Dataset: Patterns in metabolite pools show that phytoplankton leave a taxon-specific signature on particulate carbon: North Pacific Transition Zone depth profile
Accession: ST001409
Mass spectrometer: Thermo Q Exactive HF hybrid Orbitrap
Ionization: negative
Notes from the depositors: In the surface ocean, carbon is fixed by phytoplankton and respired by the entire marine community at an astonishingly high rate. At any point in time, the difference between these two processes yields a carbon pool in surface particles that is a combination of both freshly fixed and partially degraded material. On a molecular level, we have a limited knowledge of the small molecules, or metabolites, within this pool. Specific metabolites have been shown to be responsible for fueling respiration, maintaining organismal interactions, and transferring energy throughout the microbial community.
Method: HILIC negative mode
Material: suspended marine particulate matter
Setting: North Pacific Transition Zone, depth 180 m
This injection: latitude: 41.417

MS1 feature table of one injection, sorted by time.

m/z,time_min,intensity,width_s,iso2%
134.035,5.51,1.5e5,12,-
61.002,5.52,3.4e5,12,-
61.009,5.52,2.2e5,32,-
95.979,5.52,1.4e5,25,-
91.039,5.54,3.0e5,20,-
61.027,5.57,3.7e5,5,-
123.055,5.57,2.1e5,22,-
226.054,5.57,1.4e5,9,-
61.010,5.58,2.0e5,17,-
213.073,5.58,1.2e5,16,-
132.867,5.58,7.8e4,6,-
338.910,5.60,1.2e5,8,-
104.042,5.60,1.0e5,10,-
89.023,5.62,2.2e5,23,-
139.006,5.62,1.4e5,7,-
355.099,5.63,1.8e5,9,-
180.090,5.68,1.2e5,9,-
102.055,5.68,1.1e5,6,-
127.896,5.69,1.6e5,15,-
100.039,5.69,9.8e4,6,-
111.019,5.69,9.6e4,7,-
61.003,5.71,4.3e5,6,-
61.008,5.71,1.9e5,11,-
80.916,5.72,1.5e5,16,-
157.015,5.72,1.3e5,15,-
390.176,5.74,1.7e5,16,-
60.980,5.75,2.1e5,19,-
60.975,5.77,1.5e5,12,-
98.024,5.77,1.3e5,15,-
180.094,5.78,3.4e5,15,-
129.091,5.78,1.6e5,60,-
227.563,5.78,1.3e5,9,-
107.933,5.78,1.1e5,9,-
227.568,5.80,2.3e5,119,-
115.939,5.80,1.0e5,15,-
112.998,5.81,9.8e4,9,-
338.910,5.83,9.2e4,8,-
355.099,5.87,1.3e5,7,-
60.957,5.89,3.8e5,11,-
180.090,5.89,1.5e5,10,-
178.081,5.90,1.9e5,29,-
111.019,5.93,1.4e5,14,-
135.097,5.95,1.8e5,20,-
91.029,5.98,4.2e5,5,-
60.974,5.98,2.1e5,26,-
199.170,5.98,1.2e5,16,-
82.029,5.99,4.4e5,5,-
145.051,5.99,3.5e5,5,-
124.051,5.99,2.8e5,7,-
120.056,5.99,2.7e5,7,-
148.051,5.99,2.0e5,5,-
72.992,5.99,1.5e5,9,-
171.066,5.99,1.4e5,25,-
80.916,5.99,1.3e5,7,-
129.055,6.03,1.3e5,31,-
86.024,6.04,2.4e5,8,-
61.004,6.06,2.1e5,23,-
138.019,6.06,1.5e5,56,-
160.911,6.06,1.5e5,41,-
241.996,6.07,1.4e5,5,-
355.099,6.09,1.5e5,20,-
60.978,6.10,1.4e5,10,-
139.006,6.10,9.7e4,14,-
196.867,6.10,9.6e4,8,-
61.005,6.12,1.5e5,5,-
158.911,6.12,1.5e5,11,-
216.831,6.12,1.1e5,12,-
293.177,6.12,8.8e4,6,-
132.056,6.13,3.8e5,7,-
100.039,6.13,1.5e5,17,-
249.971,6.13,1.4e5,12,-
79.956,6.13,1.2e5,12,-
213.073,6.13,1.2e5,12,-
151.039,6.13,1.0e5,8,-
96.976,6.13,1.0e5,7,-
61.002,6.15,4.6e5,15,-
61.027,6.15,3.9e5,25,-
61.998,6.15,2.2e5,10,-
82.040,6.15,2.1e5,15,-
81.045,6.15,1.5e5,6,-
95.979,6.16,1.6e5,29,-
238.128,6.16,1.1e5,8,-
226.108,6.24,9.1e4,9,-
133.065,6.25,8.7e4,6,-
79.956,6.27,1.3e5,13,-
164.035,6.27,8.8e4,7,-
112.985,6.28,1.5e5,18,-
102.055,6.28,1.3e5,13,-
100.960,6.30,2.6e5,4,-
61.009,6.30,1.8e5,7,-
157.015,6.30,1.4e5,15,-
199.170,6.30,1.1e5,6,-
158.911,6.33,1.6e5,34,-
171.066,6.33,1.4e5,11,-
148.051,6.33,9.1e4,6,-
137.940,6.36,1.2e5,11,-
72.992,6.39,1.7e5,17,-
249.971,6.40,1.2e5,8,-
213.073,6.42,1.4e5,25,-
61.036,6.43,3.5e5,76,-
88.003,6.43,1.2e5,29,-
95.979,6.47,1.6e5,86,-
82.960,6.47,8.9e4,6,-
60.957,6.48,2.8e5,15,-
89.023,6.51,3.0e5,30,-
61.005,6.51,1.6e5,7,-
238.109,6.53,2.0e5,69,-
172.957,6.53,1.2e5,13,-
100.039,6.54,1.2e5,24,-
227.568,6.56,2.1e5,18,-
107.933,6.56,1.7e5,24,-
61.037,6.56,1.3e5,12,-
226.054,6.56,1.1e5,5,-
96.976,6.56,9.8e4,12,-
143.034,6.57,2.0e5,53,-
249.971,6.57,1.2e5,9,-
127.897,6.57,1.0e5,13,-
421.170,6.59,1.2e5,19,-
102.055,6.60,2.1e5,10,-
61.008,6.62,1.8e5,10,-
112.985,6.62,1.4e5,9,-
137.940,6.62,1.1e5,9,-
61.009,6.66,1.7e5,11,-
64.000,6.66,1.5e5,15,-
76.969,6.68,1.9e5,70,-
61.005,6.68,1.5e5,6,-
103.998,6.68,9.7e4,12,-
132.056,6.69,2.9e5,8,-
61.027,6.69,2.8e5,6,-
123.055,6.69,2.0e5,23,-
61.998,6.72,2.0e5,9,-
227.565,6.74,2.0e5,16,-
187.061,6.74,1.0e5,12,-
96.976,6.74,9.7e4,9,-
85.028,6.75,3.1e5,49,-
120.056,6.75,1.7e5,6,-
216.830,6.75,1.3e5,13,-
128.035,6.75,1.1e5,5,-
61.027,6.77,3.7e5,40,-
81.045,6.78,1.2e5,17,-
72.992,6.78,9.5e4,4,-
78.918,6.80,1.6e5,11,-
102.055,6.81,1.3e5,14,-
272.019,6.83,1.1e5,5,-
135.029,6.83,8.7e4,10,-
135.944,6.84,3.0e5,94,-
355.099,6.84,1.8e5,51,-
196.867,6.84,1.4e5,19,-
88.003,6.84,9.8e4,8,-
61.009,6.86,1.7e5,23,-
284.268,6.86,1.3e5,19,-
104.042,6.86,1.1e5,6,-
129.055,6.87,1.3e5,13,-
61.003,6.89,4.0e5,18,-
158.911,6.89,1.3e5,14,-
421.170,6.89,1.1e5,10,-
137.940,6.90,1.5e5,25,-
160.911,6.90,1.2e5,8,-
194.868,6.92,1.6e5,37,-
256.237,6.93,1.2e5,7,-
61.010,6.96,1.9e5,14,-
130.040,6.99,3.3e5,5,-
120.056,6.99,3.2e5,6,-
171.067,6.99,2.5e5,5,-
92.024,6.99,2.0e5,28,-
134.035,6.99,1.7e5,21,-
199.170,6.99,1.3e5,5,-
130.086,7.01,2.5e5,17,-
86.024,7.02,2.0e5,5,-
96.976,7.02,8.0e4,9,-
148.051,7.04,1.6e5,9,-
61.037,7.05,1.6e5,5,-
154.087,7.05,1.2e5,21,-
213.073,7.07,1.2e5,48,-
158.008,7.10,1.3e5,12,-
78.918,7.10,1.1e5,20,-
214.081,7.11,9.6e4,6,-
129.055,7.13,1.8e5,15,-
61.027,7.16,3.4e5,47,-
101.023,7.16,1.8e5,113,-
98.024,7.16,1.4e5,34,-
110.035,7.16,1.4e5,20,-
130.930,7.16,1.2e5,14,-
227.566,7.17,2.2e5,21,-
129.091,7.19,2.0e5,54,-
145.051,7.19,1.8e5,8,-
82.029,7.19,1.8e5,16,-
105.045,7.19,1.2e5,7,-
156.066,7.19,1.1e5,6,-
140.071,7.19,1.1e5,43,-
187.061,7.19,9.7e4,13,-
171.066,7.20,1.3e5,13,-
151.039,7.22,1.2e5,13,-
61.003,7.23,2.8e5,14,-
127.896,7.25,1.8e5,28,-
164.035,7.26,1.2e5,23,-
60.979,7.29,1.9e5,13,-
284.268,7.29,1.1e5,20,-
72.992,7.34,1.7e5,33,-
169.098,7.37,4.4e5,31,-
81.045,7.37,1.4e5,21,-
171.067,7.38,1.8e5,11,-
105.045,7.38,1.4e5,16,-
150.067,7.38,1.2e5,7,-
112.985,7.38,1.2e5,31,-
346.872,7.40,4.7e5,15,-
426.840,7.40,4.3e5,4,-
348.870,7.40,3.8e5,6,-
428.837,7.40,3.7e5,9,-
437.803,7.40,3.1e5,7,-
256.086,7.40,3.1e5,32,-
132.867,7.40,2.6e5,7,-
562.875,7.40,2.3e5,4,-
435.805,7.40,2.0e5,11,-
80.011,7.40,1.5e5,24,-
144.975,7.40,1.2e5,11,-
112.998,7.40,8.4e4,12,-
157.015,7.41,1.4e5,59,-
96.976,7.41,9.3e4,10,-
176.843,7.41,6.9e4,5,-
131.084,7.44,2.2e5,17,-
179.075,7.44,1.3e5,11,-
120.056,7.47,2.4e5,5,-
61.010,7.49,1.6e5,11,-
79.956,7.49,1.2e5,22,-
162.077,7.49,1.0e5,13,-
125.899,7.50,3.2e5,62,-
119.034,7.50,1.2e5,4,-
184.109,7.52,1.3e5,11,-
102.055,7.52,1.3e5,19,-
92.024,7.53,1.4e5,5,-
112.985,7.58,1.3e5,8,-
151.062,7.59,3.7e5,13,-
212.835,7.61,4.1e5,88,-
138.019,7.61,1.6e5,57,-
421.170,7.61,1.5e5,7,-
135.029,7.61,1.4e5,22,-
98.024,7.61,1.3e5,14,-
60.976,7.62,2.0e5,63,-
79.956,7.62,1.9e5,54,-
226.054,7.62,1.2e5,6,-
132.867,7.62,8.1e4,8,-
60.974,7.64,2.0e5,42,-
256.237,7.64,1.3e5,44,-
81.045,7.65,1.6e5,11,-
61.010,7.67,2.2e5,12,-
80.916,7.70,1.9e5,31,-
102.055,7.70,1.3e5,9,-
117.018,7.70,8.6e4,13,-
61.036,7.73,3.8e5,100,-
157.050,7.73,2.0e5,14,-
134.035,7.73,1.5e5,7,-
171.066,7.73,1.4e5,10,-
100.985,7.77,3.9e5,5,-
125.899,7.77,3.4e5,54,-
194.868,7.77,2.4e5,61,-
216.830,7.77,2.3e5,27,-
173.045,7.77,1.4e5,13,-
250.037,7.80,1.9e5,69,-
158.008,7.82,1.2e5,12,-
100.039,7.83,1.6e5,28,-
61.027,7.86,3.9e5,16,-
61.008,7.86,1.9e5,43,-
127.896,7.86,1.6e5,33,-
196.867,7.89,2.2e5,76,-
107.933,7.89,1.8e5,28,-
61.003,7.91,4.1e5,19,-
227.563,7.91,2.2e5,27,-
91.039,7.91,2.0e5,42,-
123.055,7.91,1.6e5,26,-
103.998,7.94,1.7e5,41,-
437.803,7.94,1.1e5,8,-
61.008,7.95,2.1e5,18,-
82.040,7.97,2.5e5,15,-
60.957,7.97,2.5e5,10,-
267.074,7.97,9.1e4,6,-
143.034,7.98,1.5e5,17,-
256.237,7.98,1.5e5,10,-
421.169,7.98,1.4e5,14,-
226.054,8.00,1.5e5,18,-
138.019,8.00,1.4e5,8,-
136.040,8.03,1.8e5,12,-
88.003,8.03,1.3e5,51,-
132.867,8.03,1.1e5,11,-
102.055,8.06,1.4e5,43,-
61.027,8.09,4.0e5,19,-
82.040,8.12,3.9e5,4,-
92.024,8.12,3.4e5,4,-
60.957,8.12,2.9e5,8,-
86.024,8.12,2.5e5,12,-
107.024,8.12,1.8e5,6,-
213.073,8.12,1.3e5,21,-
145.051,8.14,4.7e5,4,-
120.056,8.14,3.2e5,9,-
82.029,8.14,2.9e5,7,-
148.051,8.14,2.8e5,6,-
123.055,8.14,2.4e5,8,-
110.035,8.14,2.4e5,7,-
134.035,8.14,2.1e5,9,-
171.066,8.14,2.0e5,9,-
107.933,8.14,2.0e5,27,-
163.062,8.14,1.7e5,5,-
164.035,8.14,1.6e5,48,-
159.067,8.14,1.4e5,5,-
61.002,8.15,4.1e5,6,-
127.896,8.15,1.9e5,33,-
103.998,8.15,1.8e5,33,-
138.019,8.15,1.2e5,12,-
95.979,8.17,1.9e5,39,-
256.237,8.17,1.1e5,6,-
377.143,8.18,3.5e5,58,-
64.000,8.20,1.6e5,7,-
143.034,8.20,1.3e5,14,-
80.011,8.21,1.2e5,7,-
61.998,8.23,2.1e5,14,-
227.561,8.23,1.6e5,8,-
60.975,8.24,2.4e5,23,-
381.204,8.26,1.5e5,21,-
105.935,8.27,3.9e5,78,-
328.906,8.27,1.3e5,22,-
421.169,8.27,1.2e5,20,-
151.039,8.27,1.1e5,14,-
199.170,8.29,7.9e4,5,-
170.996,8.30,4.0e5,141,-
355.099,8.30,2.2e5,57,-
117.018,8.30,9.4e4,5,-
136.051,8.33,2.1e5,8,-
68.013,8.33,1.8e5,15,-
171.067,8.33,1.3e5,14,-
172.957,8.33,1.2e5,14,-
147.029,8.33,1.2e5,16,-
140.071,8.35,1.3e5,23,-
91.039,8.35,1.1e5,9,-
72.992,8.36,1.7e5,17,-
89.023,8.38,1.9e5,32,-
100.039,8.39,8.7e4,15,-
168.058,8.39,7.2e4,5,-
328.907,8.41,1.4e5,9,-
167.053,8.41,1.2e5,9,-
135.029,8.42,1.9e5,34,-
61.998,8.47,2.3e5,11,-
178.815,8.48,8.0e4,4,-
61.005,8.50,1.3e5,8,-
91.039,8.51,1.0e5,10,-
60.957,8.53,2.9e5,10,-
157.051,8.53,2.1e5,14,-
173.045,8.53,1.1e5,14,-
110.035,8.53,1.0e5,6,-
268.740,8.54,1.4e5,18,-
88.003,8.54,1.0e5,17,-
258.783,8.57,4.7e5,16,-
260.781,8.59,3.7e5,14,-
256.785,8.59,3.1e5,14,-
138.019,8.59,1.2e5,19,-
118.040,8.60,2.3e5,21,-
101.035,8.60,1.9e5,8,-
266.741,8.60,1.9e5,15,-
311.698,8.63,2.0e5,15,-
226.054,8.63,9.6e4,9,-
92.024,8.65,2.6e5,16,-
313.696,8.65,2.3e5,10,-
136.051,8.65,2.1e5,12,-
134.035,8.65,1.7e5,30,-
81.045,8.65,1.6e5,14,-
102.055,8.65,9.5e4,5,-
393.914,8.65,9.0e4,6,-
61.009,8.66,1.9e5,25,-
307.678,8.68,4.1e5,14,-
157.015,8.68,1.2e5,19,-
61.017,8.69,4.3e5,26,-
112.985,8.69,1.6e5,39,-
219.898,8.71,1.9e5,25,-
163.062,8.71,1.6e5,14,-
129.091,8.71,1.4e5,45,-
138.022,8.71,8.6e4,13,-
124.121,8.74,1.4e5,14,-
91.039,8.74,1.0e5,8,-
60.974,8.75,1.8e5,37,-
101.035,8.77,1.5e5,13,-
227.565,8.80,2.1e5,8,-
82.040,8.81,1.4e5,5,-
103.998,8.81,1.3e5,25,-
132.056,8.83,4.5e5,5,-
145.051,8.83,3.8e5,4,-
177.869,8.83,3.3e5,28,-
223.894,8.83,1.7e5,15,-
373.774,8.83,1.5e5,26,-
100.960,8.83,1.5e5,5,-
60.957,8.84,3.4e5,31,-
85.028,8.84,2.1e5,53,-
213.073,8.84,1.4e5,34,-
226.054,8.84,1.4e5,11,-
61.027,8.86,3.1e5,28,-
141.922,8.86,2.0e5,34,-
61.037,8.86,1.4e5,20,-
144.921,8.88,1.8e5,25,-
61.009,8.89,2.2e5,44,-
256.086,8.91,3.6e5,80,-
143.920,8.92,2.2e5,28,-
196.065,8.92,1.6e5,24,-
